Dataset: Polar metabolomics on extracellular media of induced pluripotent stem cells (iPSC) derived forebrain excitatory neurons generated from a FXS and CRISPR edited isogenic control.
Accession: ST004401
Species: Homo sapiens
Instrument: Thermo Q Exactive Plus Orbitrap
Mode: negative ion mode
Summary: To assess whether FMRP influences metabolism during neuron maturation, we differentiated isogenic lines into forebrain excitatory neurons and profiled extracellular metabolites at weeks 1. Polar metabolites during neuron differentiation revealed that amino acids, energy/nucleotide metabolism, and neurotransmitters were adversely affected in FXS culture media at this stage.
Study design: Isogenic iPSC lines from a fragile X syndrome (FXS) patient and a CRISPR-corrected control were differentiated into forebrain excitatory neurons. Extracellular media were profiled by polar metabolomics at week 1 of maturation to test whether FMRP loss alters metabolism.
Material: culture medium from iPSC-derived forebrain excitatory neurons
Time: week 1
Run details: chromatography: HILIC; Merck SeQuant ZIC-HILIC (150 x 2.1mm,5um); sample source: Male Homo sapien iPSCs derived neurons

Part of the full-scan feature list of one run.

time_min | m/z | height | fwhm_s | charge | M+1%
0.23 | 107.035 | 6.7e6 | 34 | - | -
0.35 | 166.054 | 1.4e6 | 17 | - | -
0.45 | 80.964 | 5.4e5 | 28 | - | -
0.55 | 106.040 | 1.4e7 | 13 | - | -
0.55 | 136.051 | 8.5e5 | 22 | - | -
0.62 | 134.046 | 3.4e5 | 6 | - | -
0.64 | 166.054 | 1.4e6 | 79 | - | -
0.69 | 106.040 | 1.1e7 | 6 | - | -
0.76 | 107.035 | 5.9e6 | 12 | - | -
0.76 | 134.046 | 3.5e5 | 25 | - | -
0.88 | 107.035 | 6.8e6 | 13 | - | -
0.88 | 132.056 | 3.3e6 | 74 | - | -
0.88 | 120.056 | 1.4e6 | 70 | - | -
0.88 | 133.051 | 1.1e6 | 67 | - | -
0.88 | 136.051 | 1.0e6 | 48 | - | -
0.93 | 93.033 | 6.4e5 | 99 | - | -
0.96 | 106.040 | 1.3e7 | 6 | - | -
0.96 | 90.008 | 7.7e5 | 16 | - | -
0.98 | 83.024 | 3.8e6 | 80 | - | -
1.13 | 134.046 | 2.9e5 | 17 | - | -
1.30 | 106.040 | 1.3e7 | 29 | - | -
1.30 | 107.035 | 6.3e6 | 16 | - | -
1.30 | 80.964 | 5.2e5 | 143 | - | -
1.44 | 107.035 | 5.6e6 | 6 | - | -
1.49 | 90.008 | 8.1e5 | 54 | - | -
1.59 | 134.046 | 3.7e5 | 33 | - | -
1.76 | 120.056 | 1.2e6 | 7 | - | -
1.78 | 106.040 | 1.2e7 | 9 | - | -
1.78 | 132.056 | 2.9e6 | 12 | - | -
1.86 | 166.053 | 1.3e6 | 14 | - | -
1.88 | 265.148 | 1.4e6 | 8 | 1 | 13
1.88 | 297.153 | 5.5e5 | 9 | 1 | 17
1.90 | 120.056 | 1.2e6 | 13 | - | -
1.98 | 374.245 | 1.4e6 | 9 | 1 | 21
2.00 | 107.035 | 6.9e6 | 32 | - | -
2.00 | 236.096 | 3.9e6 | 7 | 1 | 9
2.00 | 199.170 | 7.2e5 | 13 | 1 | 14
2.00 | 124.050 | 6.8e5 | 8 | - | -
2.02 | 90.008 | 7.2e5 | 13 | - | -
2.02 | 705.234 | 3.5e5 | 7 | - | -
2.05 | 174.980 | 7.7e5 | 6 | - | -
2.05 | 552.113 | 3.0e5 | 17 | - | -
2.07 | 78.958 | 7.9e5 | 6 | - | -
2.07 | 87.041 | 3.2e5 | 10 | - | -
2.08 | 499.110 | 8.8e5 | 6 | - | -
2.08 | 500.118 | 8.0e5 | 6 | - | -
2.08 | 468.465 | 2.9e5 | 6 | - | -
2.08 | 484.124 | 2.9e5 | 6 | - | -
2.09 | 468.129 | 4.7e8 | 9 | 1 | 21
2.09 | 937.267 | 2.1e7 | 8 | 1 | 43
2.09 | 134.046 | 2.7e6 | 14 | 1 | 5
2.09 | 157.122 | 1.7e6 | 6 | - | -
2.09 | 117.033 | 1.0e6 | 10 | - | -
2.09 | 104.143 | 9.2e5 | 8 | - | -
2.09 | 467.804 | 6.2e5 | 6 | - | -
2.12 | 233.561 | 7.7e5 | 9 | 2 | 38
2.12 | 468.448 | 5.2e5 | 6 | - | -
2.12 | 171.138 | 4.4e5 | 11 | - | -
2.12 | 468.157 | 2.5e6 | 9 | 1 | 15
2.14 | 467.813 | 3.2e5 | 4 | - | -
2.15 | 420.069 | 2.8e5 | 17 | - | -
2.19 | 568.055 | 4.0e5 | 23 | 1 | 24
2.21 | 143.107 | 1.2e7 | 9 | 1 | 8
2.21 | 106.040 | 1.1e7 | 8 | - | -
2.21 | 87.044 | 1.7e6 | 17 | 1 | 6
2.24 | 204.089 | 1.9e6 | 67 | - | -
2.26 | 234.113 | 8.3e5 | 7 | 1 | 12
2.28 | 106.040 | 1.4e7 | 6 | 1 | 6
2.28 | 132.056 | 3.3e6 | 9 | - | -
2.28 | 157.051 | 1.3e6 | 146 | 1 | 10
2.28 | 118.040 | 1.3e6 | 10 | - | -
2.28 | 198.078 | 5.9e5 | 143 | - | -
2.28 | 162.066 | 5.9e5 | 144 | 1 | 11
2.28 | 172.062 | 5.4e5 | 42 | - | -
2.28 | 146.071 | 5.1e5 | 144 | - | -
2.28 | 173.046 | 4.3e5 | 143 | - | -
2.28 | 138.066 | 3.8e5 | 43 | - | -
2.28 | 116.024 | 3.4e5 | 70 | - | -
2.28 | 184.062 | 3.3e5 | 143 | - | -
2.28 | 183.067 | 3.1e5 | 146 | - | -
2.28 | 119.060 | 2.9e5 | 146 | - | -
2.31 | 107.035 | 6.7e6 | 11 | - | -
2.31 | 145.051 | 3.1e6 | 42 | 1 | 7
2.31 | 83.024 | 3.1e6 | 40 | - | -
2.31 | 91.029 | 1.8e6 | 146 | 1 | 6
2.31 | 120.056 | 1.3e6 | 27 | 1 | 6
2.31 | 130.040 | 1.2e6 | 55 | 1 | 8
2.31 | 92.024 | 1.1e6 | 23 | 1 | 5
2.31 | 133.051 | 1.1e6 | 24 | - | -
2.31 | 105.045 | 1.1e6 | 147 | - | -
2.31 | 159.067 | 9.7e5 | 144 | - | -
2.31 | 136.051 | 9.5e5 | 16 | - | -
2.31 | 122.035 | 8.4e5 | 6 | - | -
2.31 | 186.078 | 8.0e5 | 144 | 1 | 10
2.31 | 124.050 | 7.1e5 | 42 | 1 | 5
2.31 | 81.044 | 7.1e5 | 36 | - | -
2.31 | 175.062 | 6.5e5 | 144 | 1 | 10
2.31 | 110.035 | 5.1e5 | 39 | - | -
2.31 | 149.046 | 4.4e5 | 40 | - | -
2.31 | 86.023 | 4.3e5 | 43 | - | -
2.31 | 125.035 | 3.6e5 | 43 | - | -
2.31 | 108.055 | 3.3e5 | 39 | - | -
2.31 | 158.046 | 3.3e5 | 141 | - | -
2.31 | 242.176 | 1.5e6 | 7 | 1 | 13
2.36 | 307.134 | 3.8e6 | 6 | 1 | 11
2.36 | 129.091 | 8.1e5 | 10 | - | -
2.36 | 200.129 | 3.0e5 | 7 | - | -
2.38 | 867.225 | 6.9e5 | 7 | 1 | 40
2.38 | 398.087 | 2.6e7 | 7 | 1 | 16
2.40 | 797.183 | 4.9e5 | 6 | - | -
2.43 | 160.896 | 5.8e5 | 4 | - | -
2.43 | 285.126 | 7.8e5 | 6 | 1 | 16
2.45 | 129.055 | 1.5e7 | 4 | 1 | 7
2.45 | 213.963 | 2.3e6 | 10 | 1 | 6
2.45 | 115.075 | 8.5e5 | 4 | 1 | 6
2.48 | 93.033 | 5.4e5 | 7 | 1 | 9
2.48 | 486.140 | 4.6e5 | 6 | 1 | 19
2.50 | 160.896 | 3.9e6 | 6 | - | -
2.52 | 222.897 | 3.6e5 | 11 | - | -
2.55 | 116.906 | 1.4e7 | 11 | 1 | 1
2.55 | 120.900 | 4.8e6 | 11 | 1 | 1
2.55 | 162.893 | 4.1e6 | 11 | 1 | 3
2.55 | 224.894 | 3.7e5 | 11 | - | -
2.57 | 106.040 | 1.3e7 | 10 | - | -
2.57 | 132.056 | 3.4e6 | 9 | - | -
2.57 | 134.046 | 1.4e6 | 50 | - | -
2.57 | 118.040 | 1.3e6 | 22 | - | -
2.57 | 146.035 | 4.0e5 | 146 | - | -
2.57 | 133.040 | 3.5e5 | 147 | - | -
2.57 | 185.083 | 3.3e5 | 146 | - | -
2.57 | 161.082 | 2.9e5 | 143 | - | -
2.60 | 131.035 | 1.9e6 | 146 | - | -
2.60 | 135.044 | 1.6e6 | 22 | - | -
2.60 | 122.035 | 9.1e5 | 55 | - | -
2.60 | 189.077 | 5.2e5 | 67 | - | -
2.60 | 213.089 | 4.3e5 | 144 | - | -
2.60 | 187.062 | 4.1e5 | 67 | - | -
2.60 | 160.051 | 4.0e5 | 143 | - | -
2.60 | 202.073 | 3.7e5 | 67 | - | -
2.60 | 210.078 | 3.5e5 | 66 | - | -
2.60 | 190.073 | 3.1e5 | 40 | - | -
2.64 | 398.087 | 2.6e7 | 46 | 1 | 16
2.64 | 797.183 | 1.4e6 | 40 | 1 | 31
2.64 | 180.033 | 7.8e5 | 17 | - | -
2.64 | 420.069 | 3.6e5 | 55 | - | -
2.67 | 498.013 | 3.8e5 | 46 | 1 | 27
2.74 | 106.040 | 1.3e7 | 10 | - | -
2.76 | 120.056 | 1.2e6 | 27 | - | -
2.76 | 136.051 | 9.3e5 | 36 | - | -
2.76 | 163.062 | 9.1e5 | 40 | - | -
2.76 | 147.067 | 7.4e5 | 116 | - | -
2.76 | 108.019 | 5.7e5 | 39 | - | -
2.76 | 177.077 | 4.5e5 | 144 | - | -
2.76 | 119.024 | 3.8e5 | 146 | - | -
2.76 | 161.046 | 3.2e5 | 42 | - | -
2.76 | 134.071 | 3.0e5 | 39 | - | -
2.79 | 107.035 | 6.7e6 | 39 | - | -
2.79 | 132.056 | 3.3e6 | 26 | - | -
2.91 | 115.039 | 9.4e5 | 20 | - | -
2.95 | 106.040 | 1.1e7 | 10 | - | -
2.95 | 118.040 | 1.4e6 | 26 | - | -
2.98 | 222.099 | 7.9e5 | 17 | 1 | 11
2.98 | 194.104 | 5.6e5 | 17 | - | -
3.12 | 106.040 | 1.2e7 | 16 | - | -
3.12 | 107.035 | 5.8e6 | 26 | - | -
3.12 | 133.051 | 9.6e5 | 6 | - | -
3.12 | 136.051 | 8.0e5 | 7 | - | -
3.15 | 82.945 | 3.4e6 | 6 | - | -
3.15 | 132.056 | 2.8e6 | 9 | - | -
3.15 | 84.942 | 2.2e6 | 6 | - | -
3.15 | 130.040 | 1.0e6 | 10 | - | -
3.15 | 101.060 | 3.6e5 | 63 | - | -
3.15 | 121.028 | 3.4e5 | 56 | - | -
3.17 | 135.011 | 7.2e5 | 14 | 1 | 13
3.22 | 93.033 | 5.7e5 | 37 | - | -
3.22 | 353.049 | 7.3e6 | 16 | 1 | 20
3.24 | 130.929 | 2.6e6 | 7 | 1 | 3
3.24 | 118.040 | 1.0e6 | 10 | - | -
3.24 | 86.939 | 9.0e5 | 13 | - | -
3.27 | 126.935 | 2.3e7 | 13 | 1 | 2
3.27 | 82.945 | 8.0e6 | 13 | 1 | 1
3.29 | 134.046 | 1.0e6 | 56 | - | -
3.29 | 121.040 | 6.1e5 | 27 | 1 | 10
3.34 | 93.033 | 5.7e5 | 94 | - | -
3.34 | 188.092 | 4.4e5 | 26 | - | -
3.37 | 339.113 | 2.8e5 | 20 | 1 | 19
3.51 | 87.044 | 3.2e6 | 7 | - | -
3.55 | 166.053 | 1.1e6 | 17 | - | -
3.65 | 106.040 | 8.7e6 | 9 | - | -
3.68 | 87.044 | 5.6e6 | 9 | 1 | 5
3.72 | 137.035 | 7.4e5 | 26 | - | -
3.80 | 168.066 | 2.7e6 | 17 | 1 | 9
3.82 | 106.040 | 1.1e7 | 4 | - | -
3.82 | 150.055 | 6.5e5 | 17 | - | -
3.92 | 118.040 | 1.3e6 | 71 | - | -
3.92 | 174.076 | 9.9e5 | 25 | 1 | 8
3.94 | 106.040 | 1.1e7 | 9 | - | -
4.04 | 90.008 | 7.2e5 | 121 | - | -
4.06 | 106.040 | 1.3e7 | 10 | 1 | 5
4.06 | 132.056 | 3.3e6 | 62 | - | -
